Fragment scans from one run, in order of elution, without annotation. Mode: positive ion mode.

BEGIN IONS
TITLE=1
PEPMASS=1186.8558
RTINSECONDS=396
758.5681 365
780.5517 156
782.5718 146
784.5881 558
785.5843 141
806.5630 801
807.5644 293
808.5844 219
830.5522 164
1186.8544 999
END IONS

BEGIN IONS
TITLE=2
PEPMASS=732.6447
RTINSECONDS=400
125.0002 45
184.0728 999
185.0762 358
714.6002 100
END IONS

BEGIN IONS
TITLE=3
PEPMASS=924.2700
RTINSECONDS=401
281.0514 67
341.0191 92
355.0709 291
371.1025 273
429.0899 234
445.1209 179
503.1078 34
519.1398 39
889.2368 145
924.2712 999
END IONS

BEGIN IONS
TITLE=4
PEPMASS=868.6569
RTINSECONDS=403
184.0733 106
785.5826 65
810.5995 999
868.6514 279
END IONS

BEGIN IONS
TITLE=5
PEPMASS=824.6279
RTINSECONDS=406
184.0732 258
736.5714 40
737.5812 99
766.5731 999
END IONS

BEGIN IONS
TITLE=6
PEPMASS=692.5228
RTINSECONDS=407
184.0741 65
551.5038 999
577.5172 114
692.5300 639
END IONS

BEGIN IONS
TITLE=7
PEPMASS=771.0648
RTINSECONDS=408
184.0734 999
185.0763 257
186.0778 121
629.5388 179
630.5511 90
760.5865 565
761.5907 252
762.5936 223
763.5970 140
771.0650 133
END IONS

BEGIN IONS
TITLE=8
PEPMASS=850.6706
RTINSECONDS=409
184.0733 253
185.0806 47
734.5516 68
734.5847 70
735.5747 792
751.5478 80
762.5913 201
763.5944 600
790.5043 81
792.5886 999
END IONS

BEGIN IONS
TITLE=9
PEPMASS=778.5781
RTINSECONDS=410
184.0749 182
387.2859 227
388.2925 626
389.2946 303
390.2736 120
391.2773 229
636.5331 114
637.5538 999
760.5782 416
761.5878 222
END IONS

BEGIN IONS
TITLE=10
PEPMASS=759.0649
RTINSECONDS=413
184.0732 999
185.0752 90
756.5552 40
757.5546 46
END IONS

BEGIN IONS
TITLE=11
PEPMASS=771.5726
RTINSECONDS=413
184.0734 708
185.0767 88
599.5015 121
723.4939 162
760.5829 999
761.5886 131
END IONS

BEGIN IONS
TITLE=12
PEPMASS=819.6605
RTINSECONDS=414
184.0728 273
634.5866 41
760.5837 108
761.5881 999
END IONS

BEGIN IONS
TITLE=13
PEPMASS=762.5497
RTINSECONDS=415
125.0000 50
184.0729 999
185.0762 508
186.0777 244
760.1533 56
END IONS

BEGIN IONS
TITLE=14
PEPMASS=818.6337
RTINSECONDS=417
184.0734 432
633.5822 120
677.5506 121
760.5847 999
810.6004 959
END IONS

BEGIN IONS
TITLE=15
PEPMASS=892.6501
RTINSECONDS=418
184.0719 115
526.3246 42
707.5946 98
834.5986 999
END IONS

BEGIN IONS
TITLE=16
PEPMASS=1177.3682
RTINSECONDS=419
734.5695 286
760.5929 468
761.5848 306
782.5671 524
783.5783 239
786.5998 553
808.5849 340
810.6035 999
811.6036 248
1177.3750 492
END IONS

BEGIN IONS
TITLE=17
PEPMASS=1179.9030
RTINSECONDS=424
184.0727 102
786.6009 999
787.6037 531
END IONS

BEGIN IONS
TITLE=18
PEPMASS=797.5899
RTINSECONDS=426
184.0740 633
185.0769 52
625.5174 103
749.5088 134
786.6011 999
787.6032 118
END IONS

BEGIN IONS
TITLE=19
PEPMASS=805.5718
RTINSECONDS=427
184.0729 55
502.3309 83
506.3665 69
603.5367 41
663.4436 42
718.5771 70
746.5061 32
765.4712 14
786.5990 33
805.5724 999
END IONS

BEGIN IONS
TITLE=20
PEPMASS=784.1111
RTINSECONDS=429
184.0738 999
185.0754 41
759.5779 46
781.5560 62
782.5724 64
END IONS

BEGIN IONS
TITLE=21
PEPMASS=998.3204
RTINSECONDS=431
266.9989 93
281.0518 293
341.0186 294
355.0711 915
371.1022 999
429.0902 753
445.1216 626
503.1087 359
519.1401 120
963.2533 547
END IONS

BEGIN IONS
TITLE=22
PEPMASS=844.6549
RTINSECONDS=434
184.0722 174
786.6006 999
END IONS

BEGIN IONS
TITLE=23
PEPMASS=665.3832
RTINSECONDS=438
215.1430 146
259.0732 64
279.1078 85
361.0836 67
417.1612 108
511.1995 159
567.2626 745
605.3149 254
623.3290 999
630.5364 58
END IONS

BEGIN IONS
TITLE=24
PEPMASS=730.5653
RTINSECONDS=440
337.2762 68
338.2770 104
339.2788 59
392.2903 31
393.2961 58
394.3030 36
580.5405 23
589.5535 518
730.5694 999
END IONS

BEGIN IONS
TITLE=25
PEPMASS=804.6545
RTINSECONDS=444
184.0734 138
746.6072 999
END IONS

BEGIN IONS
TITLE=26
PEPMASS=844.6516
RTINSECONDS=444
184.0732 115
784.5814 72
785.5446 47
786.6020 999
END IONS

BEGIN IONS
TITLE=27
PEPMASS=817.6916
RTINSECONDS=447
184.0727 361
758.5284 92
758.5945 95
759.5739 280
759.6350 999
END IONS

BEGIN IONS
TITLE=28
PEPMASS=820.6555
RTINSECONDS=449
184.0736 186
762.6021 999
END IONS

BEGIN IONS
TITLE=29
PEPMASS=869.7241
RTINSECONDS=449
184.0741 160
811.6696 999
869.7221 149
END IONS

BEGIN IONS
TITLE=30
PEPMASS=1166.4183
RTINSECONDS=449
759.6308 345
760.5933 326
762.5967 653
763.6067 299
784.5815 999
785.5734 336
785.6528 412
788.6196 503
808.6276 370
810.5931 347
END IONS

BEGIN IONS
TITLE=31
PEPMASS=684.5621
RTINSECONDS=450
293.2267 56
311.2365 102
339.2895 842
385.2750 142
649.5164 159
667.5261 208
684.5569 999
END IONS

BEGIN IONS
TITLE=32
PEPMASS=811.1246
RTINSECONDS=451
184.0735 999
627.5293 60
628.5363 47
751.5247 80
752.5270 62
788.6149 116
793.6576 45
811.1240 59
END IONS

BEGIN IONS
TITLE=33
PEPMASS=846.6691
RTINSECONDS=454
184.0735 114
788.6168 999
846.6589 331
END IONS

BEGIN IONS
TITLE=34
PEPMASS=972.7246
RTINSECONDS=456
264.2692 138
612.6081 122
630.6189 903
648.6260 172
792.6730 48
954.7254 971
972.7347 999
END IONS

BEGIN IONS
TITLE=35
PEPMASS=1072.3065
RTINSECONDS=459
281.0521 28
341.0197 38
355.0705 132
371.0999 126
429.0886 92
445.1219 112
503.1095 45
519.1382 24
1037.2701 79
1072.3065 999
END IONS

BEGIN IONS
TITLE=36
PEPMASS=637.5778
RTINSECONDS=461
337.2749 251
338.2786 277
339.2908 275
340.2944 314
602.5243 999
620.5353 256
END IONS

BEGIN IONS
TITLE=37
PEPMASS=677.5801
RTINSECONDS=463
59.0635 146
379.2830 34
380.2900 18
558.1664 23
579.5312 99
617.1812 256
677.5804 999
END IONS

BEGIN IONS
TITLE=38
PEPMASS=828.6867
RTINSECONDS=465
184.0741 53
309.2802 99
630.6119 67
648.6204 83
666.6416 91
768.5232 228
769.4816 59
770.6096 72
810.6741 245
828.6805 999
END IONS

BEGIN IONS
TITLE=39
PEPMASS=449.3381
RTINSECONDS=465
59.0624 519
162.9455 21
350.3346 23
410.3105 65
419.3134 253
449.3384 999
END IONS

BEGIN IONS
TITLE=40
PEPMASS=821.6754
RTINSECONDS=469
184.0717 42
638.5860 556
762.5791 999
763.6012 212
END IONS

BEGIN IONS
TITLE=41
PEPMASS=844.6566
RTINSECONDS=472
184.0732 123
786.6013 999
END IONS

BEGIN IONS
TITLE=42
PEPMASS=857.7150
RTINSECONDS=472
184.0722 189
386.2770 53
473.3696 61
716.6026 81
799.6645 999
857.7084 270
END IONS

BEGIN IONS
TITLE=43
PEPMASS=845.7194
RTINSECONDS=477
184.0727 182
787.6682 999
845.7195 162
END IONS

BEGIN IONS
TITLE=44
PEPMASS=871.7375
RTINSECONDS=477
184.0732 156
813.6839 999
871.7362 143
END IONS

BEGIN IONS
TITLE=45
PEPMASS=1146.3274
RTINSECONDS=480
281.0512 41
341.0178 41
355.0702 150
371.1012 146
429.0891 129
445.1205 107
503.1076 45
519.1388 22
1111.2897 130
1146.3265 999
END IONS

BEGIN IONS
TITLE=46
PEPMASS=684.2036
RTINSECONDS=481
207.0320 23
221.0863 46
267.0004 29
281.0518 33
295.1007 15
341.0182 191
355.0724 115
400.9821 19
429.0865 265
684.2033 999
END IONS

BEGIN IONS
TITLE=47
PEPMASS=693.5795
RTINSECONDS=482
59.0627 309
236.2367 317
558.5501 233
576.5717 999
578.5168 704
582.2329 119
594.5783 413
620.5913 154
633.1735 124
676.4302 128
END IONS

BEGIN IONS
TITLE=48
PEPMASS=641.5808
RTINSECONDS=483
338.2788 62
339.2858 153
340.2914 263
341.2981 255
342.3012 201
343.3111 76
604.5504 56
606.5439 999
624.5554 66
641.5771 729
END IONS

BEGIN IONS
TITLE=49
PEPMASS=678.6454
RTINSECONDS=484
59.0638 121
379.2827 366
381.3011 355
383.3159 955
461.3619 474
489.3949 615
517.4246 409
601.5189 295
661.5359 227
678.6483 999
END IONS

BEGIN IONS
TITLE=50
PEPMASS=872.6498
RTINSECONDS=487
184.0737 77
689.5845 38
813.5726 201
813.6766 28
814.6874 432
872.6514 999
END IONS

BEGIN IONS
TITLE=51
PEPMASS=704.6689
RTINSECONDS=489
59.0629 89
184.0734 270
185.0761 59
335.2191 27
369.3558 16
628.5930 26
704.6646 999
END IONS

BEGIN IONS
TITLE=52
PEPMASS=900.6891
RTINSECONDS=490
184.0728 106
813.6850 107
841.6002 12
842.6548 11
900.6801 999
END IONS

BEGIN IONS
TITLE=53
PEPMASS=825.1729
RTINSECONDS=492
184.0728 868
641.6000 652
642.6037 239
765.5947 999
766.5981 565
811.6675 148
812.6631 123
813.6818 322
814.6887 284
825.1751 286
END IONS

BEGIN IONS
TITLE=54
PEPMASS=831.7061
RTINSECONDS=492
184.0725 999
651.6397 145
669.6550 76
758.5541 88
773.5981 75
780.6127 86
813.6833 475
823.6649 263
824.6682 234
827.6923 92
END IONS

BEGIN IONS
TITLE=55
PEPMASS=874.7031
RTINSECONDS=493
184.0734 519
689.6426 64
787.6024 87
787.6651 105
801.6832 79
815.5870 48
816.6456 999
END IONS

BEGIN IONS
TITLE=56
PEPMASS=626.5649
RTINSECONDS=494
313.2784 71
327.2898 201
339.2868 241
341.3048 43
353.2988 54
591.5328 999
609.5186 51
626.5706 373
END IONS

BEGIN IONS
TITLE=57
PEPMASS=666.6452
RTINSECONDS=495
59.0632 42
311.2961 28
341.3004 34
342.3124 46
343.3170 25
393.2987 28
631.5540 117
648.6313 150
649.5715 71
666.6425 999
END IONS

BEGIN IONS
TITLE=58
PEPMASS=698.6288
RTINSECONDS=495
88.1142 363
282.2833 44
369.3493 82
439.3760 46
521.1545 40
583.5649 50
638.1638 115
639.1606 77
663.5720 34
698.6255 999
END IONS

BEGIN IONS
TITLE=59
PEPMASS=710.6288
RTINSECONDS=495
83.0899 8
100.1130 181
101.1098 11
103.0875 8
311.2982 13
693.5740 19
710.6310 999
END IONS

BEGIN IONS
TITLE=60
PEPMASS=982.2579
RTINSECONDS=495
266.9979 35
281.0498 51
341.0195 67
355.0716 128
371.0998 190
429.0935 107
445.1189 113
503.1102 46
519.1375 44
982.2614 999
END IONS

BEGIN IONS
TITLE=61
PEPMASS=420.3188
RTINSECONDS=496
162.9420 107
222.0144 103
264.2667 96
313.0009 95
325.0360 240
367.3353 92
385.3592 91
403.1454 113
411.3181 237
420.3186 999
END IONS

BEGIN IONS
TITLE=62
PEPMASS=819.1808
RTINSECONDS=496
184.0732 999
761.5910 329
764.5907 236
776.5958 420
777.5925 274
801.6816 695
802.6882 925
813.6727 357
813.6992 443
814.6935 845
END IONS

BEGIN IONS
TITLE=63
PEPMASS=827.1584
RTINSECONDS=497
184.0731 387
630.6307 25
631.6349 31
643.6019 37
767.6068 44
768.5651 26
797.5938 35
823.6628 45
824.6791 51
827.1577 999
END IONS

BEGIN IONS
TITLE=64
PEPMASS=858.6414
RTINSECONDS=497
385.2714 165
474.3705 122
717.6378 23
763.4998 27
781.5535 23
793.5579 28
800.6487 81
823.6646 44
824.6799 28
858.6379 999
END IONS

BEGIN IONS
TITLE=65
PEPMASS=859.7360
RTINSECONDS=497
184.0726 182
801.6815 999
859.7280 271
END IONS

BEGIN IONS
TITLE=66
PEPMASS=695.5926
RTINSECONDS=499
59.0633 172
580.5363 396
695.5900 999
END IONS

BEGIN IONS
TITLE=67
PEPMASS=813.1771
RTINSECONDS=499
184.0728 999
264.2679 321
614.6237 108
615.6276 82
632.6319 410
633.6361 255
794.6853 749
795.6857 938
801.6834 112
802.6861 98
END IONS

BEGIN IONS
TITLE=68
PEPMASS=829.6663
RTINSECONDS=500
184.0720 999
185.0747 123
640.5998 69
652.5970 71
764.5903 160
776.5918 118
794.6672 56
811.6805 87
823.6699 808
824.6580 64
END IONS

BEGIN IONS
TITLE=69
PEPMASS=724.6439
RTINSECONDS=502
88.1136 227
361.2787 32
426.3170 23
427.3945 21
465.3981 40
521.4599 30
604.6181 40
605.5893 24
609.5679 18
724.6398 999
END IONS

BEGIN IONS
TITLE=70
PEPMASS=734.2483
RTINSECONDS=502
184.0742 70
616.1763 999
638.1688 48
674.2263 181
734.2518 49
END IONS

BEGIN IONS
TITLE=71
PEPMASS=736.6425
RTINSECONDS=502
74.0988 70
88.1108 39
100.1121 62
184.0729 27
369.3478 34
431.2883 26
618.1886 40
631.6207 50
701.5659 30
736.6407 999
END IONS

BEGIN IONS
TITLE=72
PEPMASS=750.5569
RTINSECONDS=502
88.0773 19
88.1134 396
609.5302 20
616.1749 33
617.1785 64
630.6135 17
732.7079 39
750.5497 999
END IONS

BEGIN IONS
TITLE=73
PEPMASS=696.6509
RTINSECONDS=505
74.0986 84
369.3488 130
575.6006 89
579.5352 122
580.5409 73
581.5425 999
604.5820 51
605.6035 285
623.6190 149
679.4399 55
END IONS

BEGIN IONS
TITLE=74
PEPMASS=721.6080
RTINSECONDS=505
59.0634 119
74.0983 24
264.2681 153
580.5391 39
586.5972 47
604.6026 519
622.6119 175
630.6170 141
648.6335 51
721.6045 999
END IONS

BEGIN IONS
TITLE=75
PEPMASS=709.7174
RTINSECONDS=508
59.0631 14
88.1135 185
236.2385 13
264.2702 35
586.6064 20
604.6005 255
622.6141 90
632.6199 14
670.5994 19
709.7132 999
END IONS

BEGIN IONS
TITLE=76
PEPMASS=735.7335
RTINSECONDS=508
88.1139 237
184.0733 63
264.2712 38
282.2834 19
612.6083 15
617.1692 13
618.1757 18
630.6177 287
648.6261 100
735.7319 999
END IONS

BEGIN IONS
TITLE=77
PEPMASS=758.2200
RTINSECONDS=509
147.0657 17
184.0738 29
221.0838 35
281.0520 168
341.0182 87
355.0691 52
415.0356 56
429.0888 93
503.1072 135
758.2220 999
END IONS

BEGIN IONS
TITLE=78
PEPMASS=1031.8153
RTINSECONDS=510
282.2780 495
310.3112 170
577.5002 129
578.5289 455
604.5407 264
635.5325 218
823.6780 140
996.7654 212
1014.7814 999
1031.8091 960
END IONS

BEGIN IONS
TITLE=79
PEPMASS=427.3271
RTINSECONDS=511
118.9206 24
162.9466 102
184.0759 18
185.1187 17
222.0233 29
264.2690 77
295.2056 28
308.2103 13
418.3211 217
427.3273 999
END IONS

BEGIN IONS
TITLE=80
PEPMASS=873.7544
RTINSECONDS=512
184.0731 165
815.6984 999
873.7455 216
END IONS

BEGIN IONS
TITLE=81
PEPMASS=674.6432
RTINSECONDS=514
262.2528 77
264.2684 215
638.6251 117
656.6333 999
674.6384 608
END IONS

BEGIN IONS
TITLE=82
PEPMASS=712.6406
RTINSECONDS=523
74.0975 132
88.1137 19
369.3505 44
371.3584 7
621.6226 11
639.6633 9
676.6456 7
677.6150 12
695.6242 12
712.6442 999
END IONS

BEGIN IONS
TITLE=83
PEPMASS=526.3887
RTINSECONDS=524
103.0361 40
133.0879 60
177.1144 71
235.1207 34
235.1308 23
295.1683 69
323.1648 27
341.1823 389
509.4081 22
526.3937 999
END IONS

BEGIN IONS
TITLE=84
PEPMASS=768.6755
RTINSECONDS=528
88.1144 29
184.0719 160
282.2759 51
389.3076 56
467.3725 291
495.4064 256
579.5350 300
627.5344 172
653.5273 33
768.6694 999
END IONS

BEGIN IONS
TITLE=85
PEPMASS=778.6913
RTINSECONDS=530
88.1132 304
221.0478 16
473.3275 28
519.4406 21
575.5009 13
743.6218 103
761.6345 17
778.6879 999
END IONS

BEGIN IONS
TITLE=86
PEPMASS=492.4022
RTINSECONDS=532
102.1289 999
149.0230 45
251.0428 46
307.1131 79
363.1731 210
419.2366 160
475.3054 301
END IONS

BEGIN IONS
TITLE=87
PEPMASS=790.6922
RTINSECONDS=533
74.0989 19
100.1129 68
184.0723 212
185.0776 32
186.0760 14
605.5473 112
672.6218 19
673.6378 30
754.6454 16
790.6856 999
END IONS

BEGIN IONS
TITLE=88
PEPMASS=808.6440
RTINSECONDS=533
184.0728 90
432.3507 91
487.3771 133
495.4385 120
509.4205 60
535.4337 173
591.4943 129
748.6097 999
749.5249 90
791.6708 102
END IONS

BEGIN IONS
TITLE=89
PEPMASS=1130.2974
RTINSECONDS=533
267.0016 11
281.0530 26
341.0190 31
355.0695 105
371.1010 166
429.0896 68
445.1190 101
503.1056 21
519.1373 23
1130.2966 999
END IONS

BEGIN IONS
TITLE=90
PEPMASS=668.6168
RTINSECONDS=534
313.2697 41
339.2904 257
369.3351 263
633.5767 999
651.5850 54
668.6199 544
END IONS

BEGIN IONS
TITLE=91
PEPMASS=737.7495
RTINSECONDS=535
88.1134 450
264.2675 53
519.4302 26
520.4348 35
614.6223 20
632.6323 309
650.6447 106
737.7490 999
END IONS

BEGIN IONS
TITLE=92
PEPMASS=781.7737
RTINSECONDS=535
88.1154 75
132.1382 999
598.4836 287
598.5480 102
722.4597 89
722.4866 191
722.5261 89
722.5494 250
746.6169 243
781.7698 655
END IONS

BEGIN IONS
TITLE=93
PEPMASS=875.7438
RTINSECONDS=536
59.0641 64
184.0716 149
673.6254 38
788.6129 923
788.6720 70
816.5941 162
817.7076 76
840.6757 49
840.7147 39
875.7387 999
END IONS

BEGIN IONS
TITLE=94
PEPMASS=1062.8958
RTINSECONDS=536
413.2687 131
640.5675 60
672.6275 999
1045.8173 150
1045.8563 63
1062.8981 558
END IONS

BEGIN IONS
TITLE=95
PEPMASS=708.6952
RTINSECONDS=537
409.3322 394
411.3470 327
463.3792 204
465.3953 406
467.4097 735
491.4079 568
493.4263 298
519.4407 251
521.4556 657
708.6937 999
END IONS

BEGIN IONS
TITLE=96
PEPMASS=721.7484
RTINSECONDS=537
88.1133 322
184.0737 35
369.3500 80
370.3549 113
451.2218 30
580.5385 102
634.6506 152
686.6193 72
703.6884 43
721.7529 999
END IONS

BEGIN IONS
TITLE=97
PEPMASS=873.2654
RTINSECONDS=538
59.0632 49
184.0737 115
786.6010 999
815.6880 44
815.7100 56
837.6800 54
873.2682 945
END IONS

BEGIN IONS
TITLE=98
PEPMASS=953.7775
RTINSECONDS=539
184.0713 25
430.3798 22
837.6858 53
852.6844 100
866.7035 194
880.6891 23
880.7184 38
895.7012 50
936.7460 47
953.7711 999
END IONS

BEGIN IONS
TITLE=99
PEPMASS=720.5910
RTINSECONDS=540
184.0723 114
335.2230 57
337.2762 97
369.3513 293
423.3814 133
579.5304 373
605.5460 176
685.6101 224
703.6204 61
720.5825 999
END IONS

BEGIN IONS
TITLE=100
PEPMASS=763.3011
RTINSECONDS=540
184.0733 50
616.1750 999
763.3002 78
END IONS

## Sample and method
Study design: Postmortem serum from infants who died of Sudden Infant Death Syndrome was compared with control infants by lipidomics. Pooled plasma, experiment pool and lipid standard runs serve as quality and reference samples.
Method: positive mode
Run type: pooled QC
Study: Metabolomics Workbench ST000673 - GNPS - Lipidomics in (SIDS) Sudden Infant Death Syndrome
